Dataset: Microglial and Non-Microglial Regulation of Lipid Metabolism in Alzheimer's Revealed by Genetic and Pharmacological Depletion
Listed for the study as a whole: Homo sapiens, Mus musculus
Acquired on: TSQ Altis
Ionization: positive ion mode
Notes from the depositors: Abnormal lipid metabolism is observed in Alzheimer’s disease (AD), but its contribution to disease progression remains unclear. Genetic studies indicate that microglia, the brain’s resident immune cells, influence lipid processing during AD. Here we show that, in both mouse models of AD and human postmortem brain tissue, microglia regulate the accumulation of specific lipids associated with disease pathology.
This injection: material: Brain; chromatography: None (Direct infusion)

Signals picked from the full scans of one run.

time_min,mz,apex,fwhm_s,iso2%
5.55,661.5,3.1e5,63,-
5.55,884.7,3.1e5,30,-
5.55,915.2,2.6e5,9,-
5.55,690.5,2.5e5,14,-
5.55,602.0,2.5e5,5,-
5.55,960.1,2.1e5,5,-
5.55,968.1,1.6e5,8,-
5.56,678.4,3.3e5,10,-
5.56,677.2,3.3e5,12,-
5.56,657.3,3.2e5,17,-
5.56,646.0,2.6e5,9,-
5.56,689.8,2.5e5,12,-
5.56,971.8,2.2e5,16,-
5.56,667.3,2.0e5,5,-
5.56,624.5,1.8e5,10,-
5.56,872.9,1.5e5,6,-
5.58,687.5,3.5e5,303,-
5.58,705.1,2.8e5,9,-
5.58,702.0,2.4e5,9,-
5.59,691.3,3.7e5,50,-
5.59,661.8,3.2e5,22,-
5.59,663.6,2.9e5,34,-
5.59,615.6,2.7e5,34,-
5.59,643.3,2.5e5,6,-
5.59,865.1,2.4e5,18,-
5.59,668.1,2.1e5,12,-
5.59,966.1,2.1e5,14,-
5.59,963.3,2.0e5,6,-
5.60,642.3,2.8e5,14,-
5.60,927.3,2.3e5,9,-
5.60,995.0,1.8e5,22,-
5.60,965.7,1.7e5,7,-
5.60,904.9,1.7e5,3,-
5.60,616.0,1.6e5,13,-
5.62,640.3,3.0e5,56,-
5.62,645.7,2.6e5,2,-
5.62,610.7,2.6e5,11,-
5.62,936.7,2.1e5,6,-
5.62,720.0,1.9e5,25,-
5.63,984.5,3.6e5,14,-
5.63,983.9,2.5e5,13,-
5.63,601.6,2.3e5,5,-
5.63,926.1,1.9e5,14,-
5.63,719.0,1.6e5,21,-
5.64,976.3,2.2e5,5,-
5.64,987.0,1.9e5,10,-
5.64,961.9,1.8e5,12,-
5.67,745.8,3.0e5,5,-
5.67,986.6,2.9e5,41,-
5.67,896.0,2.7e5,8,-
5.67,719.7,2.1e5,7,-
5.67,677.7,2.1e5,18,-
5.67,893.7,2.0e5,10,-
5.67,733.8,2.0e5,8,-
5.68,823.7,3.4e5,8,-
5.68,688.9,2.7e5,8,-
5.68,900.0,2.2e5,6,-
5.68,861.8,2.1e5,6,-
5.68,992.1,2.1e5,47,-
5.68,929.0,1.5e5,11,-
5.68,907.9,1.1e5,10,-
5.70,690.9,2.7e5,17,-
5.70,717.4,2.2e5,14,-
5.70,962.9,1.8e5,6,-
5.70,633.8,1.7e5,8,-
5.71,996.4,3.7e5,26,-
5.71,675.7,2.5e5,6,-
5.71,618.1,2.4e5,7,-
5.71,875.8,2.1e5,13,-
5.71,933.8,1.9e5,6,-
5.72,639.9,2.5e5,22,-
5.72,856.9,2.3e5,6,-
5.72,880.8,2.3e5,9,-
5.72,978.3,2.2e5,10,-
5.74,687.2,3.1e5,41,-
5.74,603.4,2.9e5,29,-
5.74,751.1,2.8e5,8,-
5.74,618.6,2.8e5,47,-
5.74,873.3,2.5e5,18,-
5.74,998.9,2.5e5,10,-
5.74,913.9,2.4e5,7,-
5.74,633.0,1.9e5,9,-
5.74,954.2,1.8e5,15,-
5.75,649.9,2.5e5,26,-
5.75,910.1,2.5e5,6,-
5.75,960.8,2.1e5,12,-
5.75,993.9,2.0e5,5,-
5.75,997.1,1.7e5,9,-
5.76,827.2,2.8e5,10,-
5.76,926.5,2.7e5,50,-
5.76,624.6,2.5e5,13,-
5.76,728.9,2.4e5,30,-
5.76,943.3,2.3e5,9,-
5.76,732.0,2.3e5,8,-
5.76,989.6,2.0e5,9,-
5.78,619.5,3.1e5,22,-
5.78,825.0,2.6e5,6,-
5.78,626.8,2.1e5,21,-
5.78,676.7,1.8e5,6,-
5.78,941.9,1.7e5,8,-
5.78,950.0,1.4e5,6,-
5.79,608.3,3.5e5,65,-
5.79,953.6,2.9e5,24,-
5.79,656.7,2.8e5,31,-
5.79,916.5,2.7e5,27,-
5.79,619.9,2.7e5,28,-
5.79,744.8,2.6e5,18,-
5.79,720.0,2.0e5,17,-
5.79,697.9,2.0e5,5,-
5.79,966.0,1.6e5,8,-
5.80,749.0,2.8e5,16,-
5.80,709.1,2.7e5,7,-
5.82,639.0,3.5e5,13,-
5.82,958.5,2.8e5,55,-
5.82,914.4,2.5e5,18,-
5.82,991.5,2.3e5,23,-
5.82,648.9,2.3e5,9,-
5.82,968.1,2.1e5,8,-
5.82,662.3,2.1e5,24,-
5.82,671.1,1.8e5,6,-
5.83,698.5,3.3e5,33,-
5.83,655.2,2.8e5,25,-
5.83,701.8,2.6e5,13,-
5.83,937.8,2.3e5,10,-
5.83,983.4,2.2e5,26,-
5.83,973.2,1.7e5,15,-
5.85,939.8,3.0e5,9,-
5.85,992.7,2.5e5,18,-
5.85,957.8,2.4e5,7,-
5.85,925.6,2.1e5,19,-
5.85,977.2,2.1e5,9,-
5.85,969.2,2.1e5,13,-
5.85,672.9,2.0e5,17,-
5.85,923.8,2.0e5,23,-
5.85,706.0,1.8e5,18,-
5.86,887.2,3.2e5,14,-
5.86,950.8,2.5e5,11,-
5.86,964.0,1.7e5,9,-
5.86,664.0,1.6e5,5,-
5.87,943.5,2.6e5,10,-
5.87,609.6,2.5e5,18,-
5.87,977.6,2.4e5,79,-
5.87,747.9,2.2e5,5,-
5.89,967.6,3.4e5,16,-
5.89,847.1,2.2e5,8,-
5.89,905.8,2.1e5,5,-
5.90,653.6,2.8e5,4,-
5.90,654.7,2.5e5,25,-
5.91,826.1,3.4e5,5,-
5.91,987.0,1.2e5,6,-
5.93,647.3,2.3e5,7,-
5.93,936.0,1.7e5,5,-
5.93,889.0,1.5e5,6,-
5.93,915.9,1.5e5,7,-
5.94,615.2,3.2e5,18,-
5.94,616.0,2.7e5,46,-
5.94,715.9,2.5e5,20,-
5.94,617.0,2.5e5,48,-
5.94,611.7,2.5e5,52,-
5.94,671.8,1.9e5,9,-
5.94,621.9,1.7e5,10,-
5.94,956.0,1.4e5,6,-
5.95,613.9,3.0e5,7,-
5.95,623.6,1.9e5,26,-
5.95,929.0,1.8e5,14,-
5.95,970.1,1.8e5,8,-
5.97,702.6,3.6e5,34,-
5.97,988.9,2.5e5,6,-
5.97,633.8,2.1e5,22,-
5.97,658.0,2.0e5,5,-
5.97,676.9,2.0e5,20,-
5.97,632.0,1.9e5,4,-
5.97,900.9,1.7e5,19,-
5.98,779.0,3.7e5,7,-
5.98,660.9,3.0e5,13,-
5.98,978.5,2.5e5,12,-
5.98,869.9,2.4e5,20,-
5.98,634.7,2.2e5,10,-
5.98,859.9,2.2e5,10,-
5.99,749.0,3.2e5,5,-
5.99,667.6,1.8e5,7,-
5.99,880.1,1.6e5,8,-
6.01,688.0,2.9e5,9,-
6.01,911.5,2.8e5,51,-
6.01,704.3,2.1e5,11,-
6.01,994.9,2.0e5,5,-
6.01,958.1,1.7e5,5,-
6.02,748.7,3.4e5,18,-
6.02,629.4,2.8e5,40,-
6.02,856.9,2.3e5,15,-
6.02,965.2,1.7e5,32,-
6.02,920.9,1.4e5,4,-
6.03,717.9,2.4e5,10,-
6.03,997.7,2.4e5,6,-
6.03,628.9,2.1e5,12,-
6.05,605.3,3.6e5,44,-
6.05,981.0,2.1e5,34,-
6.05,913.8,2.0e5,14,-
6.06,705.3,2.4e5,11,-
6.06,985.8,2.1e5,13,-
